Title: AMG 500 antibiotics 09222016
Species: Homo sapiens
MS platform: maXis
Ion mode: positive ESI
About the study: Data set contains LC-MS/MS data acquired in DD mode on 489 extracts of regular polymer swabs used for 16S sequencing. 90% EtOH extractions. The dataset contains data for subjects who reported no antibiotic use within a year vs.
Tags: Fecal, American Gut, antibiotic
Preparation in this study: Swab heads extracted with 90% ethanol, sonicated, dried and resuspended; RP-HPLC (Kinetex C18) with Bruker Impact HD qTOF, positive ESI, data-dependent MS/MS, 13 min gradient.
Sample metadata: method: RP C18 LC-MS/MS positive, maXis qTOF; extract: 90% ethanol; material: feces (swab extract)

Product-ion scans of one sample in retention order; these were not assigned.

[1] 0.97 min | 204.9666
118.941/25; 142.069/47; 177.980/27; 179.025/36; 181.044/39; 183.077/100; 195.980/51; 202.063/49; 202.922/20

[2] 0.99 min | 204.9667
99.042/44; 106.993/39; 107.951/42; 114.971/100; 142.998/42; 145.009/34; 159.076/40; 161.007/32; 161.062/51; 163.028/30; 181.949/35; 183.079/40; 188.067/43

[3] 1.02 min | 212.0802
81.031/11; 84.963/10; 89.060/14; 91.043/12; 94.030/11; 125.062/11; 137.073/9; 139.035/11; 139.056/29; 148.956/9; 158.973/9; 160.046/11; 161.066/12; 163.028/10; 181.039/15; 183.082/37; 183.996/9; 212.080/100

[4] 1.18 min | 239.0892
79.053/6; 89.061/15; 123.945/5; 140.047/5; 142.978/5; 162.053/6; 177.901/5; 193.038/6; 214.920/11; 226.102/8; 239.091/100

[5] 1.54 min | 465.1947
208.061/2; 231.086/1; 262.878/1; 295.099/2; 296.085/1; 318.927/2; 319.149/2; 325.239/2; 328.286/2; 349.184/12; 350.189/2; 359.826/1; 388.804/2; 397.120/2; 407.188/21; 408.195/8; 418.251/2; 465.194/100

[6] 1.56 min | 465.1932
121.091/2; 144.080/3; 149.131/2; 169.925/2; 225.064/2; 227.107/2; 249.044/3; 297.037/2; 301.120/2; 305.157/2; 315.942/2; 349.184/13; 350.191/2; 351.192/3; 407.190/27; 408.194/8; 448.913/2; 465.193/100

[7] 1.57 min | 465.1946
129.973/2; 173.874/2; 188.011/2; 203.003/2; 223.023/2; 227.204/2; 234.074/1; 251.064/2; 286.880/2; 332.216/2; 349.183/9; 350.189/5; 407.190/19; 407.440/1; 408.199/3; 437.070/2; 452.832/2; 465.194/100

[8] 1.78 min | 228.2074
74.951/47; 119.949/98; 124.018/100; 145.018/63; 146.963/63; 149.011/39; 150.091/37; 160.951/61; 161.067/59; 163.938/98; 167.944/55; 174.080/55; 181.074/45; 182.040/67; 186.959/82; 189.038/78; 204.936/78; 225.063/67

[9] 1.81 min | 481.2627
89.060/2; 111.892/2; 163.027/2; 172.941/2; 202.098/2; 219.035/2; 226.862/2; 260.202/2; 280.011/2; 285.047/2; 296.155/3; 316.947/2; 331.049/2; 350.202/2; 358.781/2; 437.920/2; 464.204/2; 481.263/100

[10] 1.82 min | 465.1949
117.963/1; 139.117/1; 156.143/1; 159.067/1; 163.032/1; 232.077/1; 296.891/1; 301.084/2; 338.703/2; 341.871/1; 349.186/5; 350.183/1; 360.025/1; 407.191/14; 408.197/2; 408.985/1; 463.245/1; 465.194/100

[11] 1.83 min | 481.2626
95.082/3; 156.138/3; 172.060/3; 178.111/5; 221.072/3; 231.052/3; 249.043/3; 284.851/3; 291.109/3; 294.859/4; 297.905/3; 350.066/3; 367.043/4; 394.091/3; 409.928/3; 420.945/3; 479.198/3; 481.262/100

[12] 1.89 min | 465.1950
89.060/1; 115.951/1; 122.949/2; 192.908/2; 203.063/1; 238.153/2; 251.081/2; 287.148/2; 301.084/2; 341.853/2; 349.182/13; 377.347/2; 389.182/2; 407.131/1; 407.191/25; 408.192/6; 411.324/2; 465.195/100

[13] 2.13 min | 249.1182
139.056/9; 142.998/5; 145.017/15; 146.022/9; 148.059/9; 161.065/9; 163.030/21; 174.900/5; 181.039/10; 183.073/14; 207.053/25; 210.043/7; 215.058/7; 222.021/10; 227.105/14; 231.160/7; 233.055/10; 249.119/100

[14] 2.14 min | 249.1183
79.056/4; 91.056/5; 139.054/6; 145.021/7; 159.034/5; 161.066/10; 163.029/17; 189.043/13; 207.054/9; 227.106/5; 236.953/2; 249.119/100

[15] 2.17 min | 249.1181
100.988/7; 115.958/9; 119.002/8; 119.081/6; 139.053/7; 145.016/12; 148.056/8; 167.917/6; 174.070/7; 181.035/12; 182.043/10; 189.045/13; 196.085/9; 205.092/19; 207.055/14; 207.969/8; 227.105/8; 249.116/100

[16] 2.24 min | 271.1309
137.015/11; 145.019/13; 145.996/9; 148.062/14; 152.063/10; 160.056/6; 161.011/11; 161.074/9; 163.026/8; 174.077/15; 181.038/30; 189.044/13; 207.054/55; 225.063/8; 233.071/17; 249.117/11; 251.080/18; 271.131/100

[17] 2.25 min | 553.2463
103.039/2; 437.233/8; 438.239/2; 495.241/41; 496.245/10; 553.246/100

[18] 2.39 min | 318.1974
80.055/21; 87.042/14; 89.059/100; 102.065/17; 107.073/6; 124.080/12; 133.086/86; 134.091/4; 139.056/3; 146.094/6; 155.101/7; 168.110/6; 170.098/3; 175.094/4; 177.112/18; 221.134/6; 229.105/4; 265.164/3

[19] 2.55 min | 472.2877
80.054/15; 87.042/9; 89.059/100; 90.062/6; 102.067/17; 107.069/4; 124.081/22; 131.070/4; 133.086/77; 134.091/4; 144.078/5; 146.093/10; 155.100/11; 164.107/4; 166.091/5; 177.112/27; 283.174/5; 469.254/5

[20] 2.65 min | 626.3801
80.054/7; 87.042/17; 89.059/100; 102.067/10; 117.093/7; 124.081/14; 133.085/72; 134.089/10; 144.077/7; 146.095/12; 155.099/16; 166.089/15; 177.111/38; 178.119/7; 193.052/9; 199.129/11; 221.136/10; 237.076/12

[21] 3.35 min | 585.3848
89.060/17; 133.086/11; 171.138/100; 172.142/7; 177.113/4; 215.171/4; 241.174/2; 583.280/3

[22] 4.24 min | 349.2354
95.051/5; 95.083/6; 109.105/5; 151.110/4; 151.147/14; 165.874/6; 170.142/4; 191.180/4; 199.165/4; 209.192/6; 250.258/4; 288.263/4; 291.199/4; 292.192/4; 303.125/4; 319.305/4; 336.244/6; 349.234/100

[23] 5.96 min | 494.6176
81.104/41; 83.086/18; 89.098/88; 95.127/54; 99.126/26; 103.083/22; 109.146/42; 121.156/18; 133.143/78; 207.216/31; 236.222/19; 239.251/19; 243.228/33; 267.171/24; 283.214/19; 283.698/24; 477.577/100; 478.582/22

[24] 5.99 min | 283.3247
81.086/3; 85.118/2; 109.124/3; 121.126/2; 125.153/2; 133.131/3; 139.148/3; 151.183/3; 182.121/2; 200.129/4; 222.185/3; 243.291/3; 244.299/5; 283.323/100

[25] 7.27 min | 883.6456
171.138/9; 172.143/2; 199.170/11; 227.168/2; 227.201/100; 228.205/17; 255.234/10; 283.263/10; 284.267/2

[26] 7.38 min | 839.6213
171.138/10; 199.170/17; 200.177/2; 227.201/100; 228.206/14; 255.232/10; 256.235/3; 283.264/12; 311.295/2; 835.568/2; 836.556/3; 837.673/9

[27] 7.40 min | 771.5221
98.985/4; 135.119/2; 227.200/7; 228.207/4; 233.177/1; 311.295/2; 363.168/2; 435.362/1; 457.276/3; 517.302/1; 545.333/12; 546.341/1; 573.370/2; 684.047/1; 767.565/1; 768.561/2; 769.575/2; 771.523/100

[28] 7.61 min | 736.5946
95.085/6; 117.091/4; 143.105/10; 156.099/5; 170.119/4; 171.137/12; 175.134/4; 199.172/8; 202.149/3; 227.202/100; 228.204/18; 255.231/8; 283.263/19; 311.293/21; 357.284/10; 367.358/29; 368.361/4; 736.593/68

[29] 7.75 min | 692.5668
143.106/7; 171.138/17; 199.167/10; 201.162/3; 227.201/100; 228.204/10; 255.231/6; 283.265/14; 284.268/8; 309.277/6; 311.296/7; 312.293/3; 367.357/6; 534.541/3; 539.296/3; 552.541/9; 553.534/4; 692.565/44

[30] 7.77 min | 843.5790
199.170/2; 227.202/14; 228.203/5; 255.236/7; 256.236/3; 283.264/8; 311.293/10; 407.334/2; 486.338/2; 501.303/2; 541.499/2; 589.359/4; 617.392/3; 685.461/2; 839.631/3; 840.634/3; 841.589/2; 843.580/100

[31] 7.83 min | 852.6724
117.091/3; 171.138/98; 172.140/10; 199.170/16; 227.201/96; 228.205/15; 229.207/3; 255.232/97; 256.237/11; 283.264/38; 284.265/4; 311.295/100; 312.300/26; 313.298/3; 848.572/3; 848.718/7; 849.714/4; 852.678/100

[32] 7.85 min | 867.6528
98.984/14; 171.139/6; 199.169/10; 227.201/99; 228.204/13; 255.233/100; 256.236/16; 283.264/13; 311.297/5; 435.361/2

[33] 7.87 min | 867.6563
98.984/23; 116.994/4; 171.138/4; 197.117/3; 199.169/18; 200.174/2; 227.202/84; 228.206/15; 229.206/2; 255.233/100; 256.236/16; 267.172/3; 283.265/21; 284.269/6; 311.296/3; 359.277/2; 435.359/6

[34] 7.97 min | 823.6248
197.118/3; 199.134/2; 199.170/10; 227.201/86; 228.206/13; 255.233/100; 256.236/17; 283.264/9; 311.295/5; 359.280/2

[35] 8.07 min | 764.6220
171.138/32; 172.140/4; 199.167/8; 227.201/81; 228.205/14; 255.233/91; 256.235/9; 283.263/12; 284.272/2; 311.294/32; 312.296/6; 313.302/2; 764.624/100

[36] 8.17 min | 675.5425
227.201/100; 228.205/13; 255.233/94; 256.236/21

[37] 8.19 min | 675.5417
227.201/97; 228.204/15; 255.232/100; 256.236/17

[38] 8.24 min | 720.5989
171.138/9; 175.134/3; 199.170/18; 227.201/84; 228.205/19; 255.234/94; 256.235/14; 257.240/4; 283.263/24; 308.148/4; 309.282/9; 311.295/19; 345.179/3; 395.392/9; 577.507/6; 578.541/4; 717.495/3; 720.599/100

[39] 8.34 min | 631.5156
199.170/3; 227.201/95; 228.206/13; 255.233/100; 256.236/16; 283.265/2; 321.327/4; 628.616/5; 629.618/2

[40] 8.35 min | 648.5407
197.117/3; 199.169/6; 227.201/92; 228.204/11; 255.232/100; 256.237/17; 283.265/6; 425.288/3; 648.541/11

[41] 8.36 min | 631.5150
199.170/7; 227.201/94; 228.204/12; 255.233/100; 256.235/15; 283.263/7; 321.328/3; 628.615/4; 629.619/2

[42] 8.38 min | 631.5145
199.169/9; 227.201/98; 228.204/15; 255.232/100; 256.236/16; 283.263/9; 321.326/3; 628.616/5; 629.619/2

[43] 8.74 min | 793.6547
109.099/1; 117.091/1; 133.085/1; 146.114/1; 227.203/8; 228.204/1; 251.172/1; 283.263/15; 284.268/16; 285.274/6; 309.275/1; 310.269/1; 311.297/14; 312.298/17; 313.301/8; 790.649/1; 791.540/2; 793.653/100

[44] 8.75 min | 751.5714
117.089/1; 175.156/1; 178.095/1; 191.107/1; 227.198/5; 229.209/1; 255.237/3; 256.235/2; 283.264/4; 284.264/3; 310.280/1; 311.298/1; 323.294/1; 469.323/1; 748.526/1; 748.625/3; 749.630/2; 751.569/100

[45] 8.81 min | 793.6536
227.199/2; 228.203/1; 255.236/2; 283.264/12; 284.267/7; 285.268/3; 311.295/11; 312.297/11; 313.300/4; 509.386/1; 790.690/1; 791.260/1; 791.379/1; 791.580/1; 793.654/100

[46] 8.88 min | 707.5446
108.085/1; 177.116/1; 190.124/1; 199.171/1; 217.120/1; 226.133/1; 227.205/1; 228.203/1; 255.231/1; 304.156/1; 309.275/1; 425.289/1; 434.288/1; 462.298/1; 463.288/1; 704.603/5; 705.612/1; 707.545/100

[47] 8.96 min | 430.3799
121.063/3; 136.089/6; 137.097/6; 149.097/6; 163.112/9; 164.084/9; 165.091/68; 166.095/5; 177.091/5; 191.106/7; 205.122/6; 219.138/5; 247.170/3; 289.221/4; 303.230/3; 369.350/2; 411.360/2; 430.380/100

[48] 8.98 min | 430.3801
121.065/3; 135.080/3; 136.089/3; 137.096/6; 149.096/5; 163.114/8; 164.083/14; 165.091/74; 166.094/7; 175.112/4; 177.090/5; 187.112/2; 191.108/4; 205.122/6; 219.137/5; 233.157/2; 275.202/2; 430.380/100

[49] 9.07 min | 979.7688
255.233/10; 256.238/2; 283.264/100; 284.268/21; 311.294/10

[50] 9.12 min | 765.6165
81.074/1; 136.834/1; 152.092/1; 157.096/1; 157.206/1; 197.075/1; 215.131/1; 283.266/2; 284.270/1; 311.294/5; 313.301/1; 437.351/1; 481.331/1; 509.373/1; 651.896/1; 746.477/1; 762.554/1; 765.622/100

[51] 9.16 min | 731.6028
95.086/3; 135.116/2; 227.200/88; 228.205/13; 255.233/100; 256.234/24; 257.245/2; 283.209/2; 283.264/97; 284.268/31; 285.267/3; 311.295/70; 312.299/18; 313.298/3

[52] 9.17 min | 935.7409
255.233/11; 283.264/100; 284.267/20; 311.297/9; 327.288/2

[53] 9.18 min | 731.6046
81.069/2; 227.202/100; 228.203/13; 229.209/2; 255.233/96; 256.236/16; 283.265/86; 284.266/17; 311.295/94; 312.298/20; 313.304/3

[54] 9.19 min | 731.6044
95.084/2; 227.201/100; 228.206/14; 255.234/79; 256.236/14; 283.265/70; 284.265/17; 285.269/3; 311.296/94; 312.297/19; 313.301/4

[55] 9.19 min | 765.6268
101.073/1; 147.079/1; 169.123/1; 171.119/1; 173.087/1; 283.271/1; 284.269/1; 309.279/1; 311.292/4; 312.299/1; 327.075/1; 439.215/2; 494.362/1; 551.348/1; 608.528/1; 739.025/1; 762.598/1; 765.622/100

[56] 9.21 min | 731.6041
95.086/3; 217.035/2; 227.201/94; 228.208/18; 255.232/58; 256.195/2; 256.235/7; 271.219/2; 281.217/2; 283.265/62; 284.267/14; 311.297/100; 312.296/20; 687.443/3; 688.462/2; 689.432/4

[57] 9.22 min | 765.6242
79.053/1; 86.095/1; 101.070/2; 102.127/4; 215.161/2; 252.056/1; 279.281/1; 311.296/7; 312.301/2; 495.276/2; 503.879/2; 551.344/1; 663.474/4; 664.461/3; 762.593/3; 763.543/2; 763.694/2; 765.625/100

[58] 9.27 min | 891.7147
255.233/8; 283.264/100; 284.266/20; 285.270/2; 311.295/10

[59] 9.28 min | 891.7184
255.233/11; 283.263/100; 284.268/17; 285.274/3; 311.296/9

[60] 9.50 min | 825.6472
82.033/1; 158.825/1; 211.080/1; 233.171/1; 268.815/3; 283.261/2; 284.266/2; 306.257/1; 309.255/1; 311.282/1; 415.336/1; 525.342/1; 571.415/1; 816.925/1; 821.682/1; 822.690/1; 825.643/100

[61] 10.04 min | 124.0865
83.059/4; 124.085/100

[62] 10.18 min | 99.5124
74.937/11; 88.004/27; 96.978/4; 97.010/100; 97.128/10; 97.976/6

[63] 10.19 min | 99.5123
74.937/6; 88.005/20; 89.951/8; 90.945/9; 96.010/9; 97.010/100; 98.005/8

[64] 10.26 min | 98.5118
86.003/17; 87.003/49; 88.954/8; 89.940/8; 90.896/4; 90.949/9; 93.068/9; 95.013/6; 96.009/100; 97.009/26

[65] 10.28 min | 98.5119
74.935/12; 86.025/13; 87.004/100; 96.008/84; 97.010/21

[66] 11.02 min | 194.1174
125.963/14; 131.074/12; 135.040/7; 148.986/12; 165.984/11; 181.916/9; 186.998/11; 188.995/13; 194.115/100

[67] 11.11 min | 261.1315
125.031/10; 131.963/14; 137.131/8; 153.979/5; 175.148/9; 224.942/12; 236.905/18; 259.106/7; 261.128/100

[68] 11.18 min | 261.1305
112.092/5; 153.969/12; 165.948/3; 168.872/9; 178.963/11; 191.990/5; 192.974/10; 196.990/7; 219.101/7; 224.879/9; 227.925/8; 237.879/7; 237.947/7; 261.133/100

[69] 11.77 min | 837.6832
150.059/1; 186.137/1; 233.073/1; 311.297/9; 312.299/9; 313.315/1; 321.997/1; 364.202/1; 409.183/1; 423.194/1; 443.367/1; 455.352/1; 554.408/1; 583.175/1; 833.731/2; 834.738/2; 836.032/1; 837.679/100

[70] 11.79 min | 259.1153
83.087/9; 159.079/5; 234.884/10; 259.114/100

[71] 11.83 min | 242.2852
85.102/12; 161.132/5; 163.145/6; 212.194/7; 242.287/100

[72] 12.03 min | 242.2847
85.103/11; 242.284/100

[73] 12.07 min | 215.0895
127.889/5; 215.086/100

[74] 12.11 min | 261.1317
93.069/7; 124.114/5; 198.225/7; 243.150/4; 246.270/6; 251.917/6; 259.099/4; 261.129/100

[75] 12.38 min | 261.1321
135.077/9; 139.036/8; 170.939/9; 190.891/11; 208.885/7; 226.906/8; 232.112/6; 233.912/9; 249.914/10; 259.078/5; 259.120/9; 261.132/100

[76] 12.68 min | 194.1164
107.049/17; 111.942/18; 135.039/58; 149.059/12; 170.906/9; 171.950/11; 175.093/15; 194.115/100
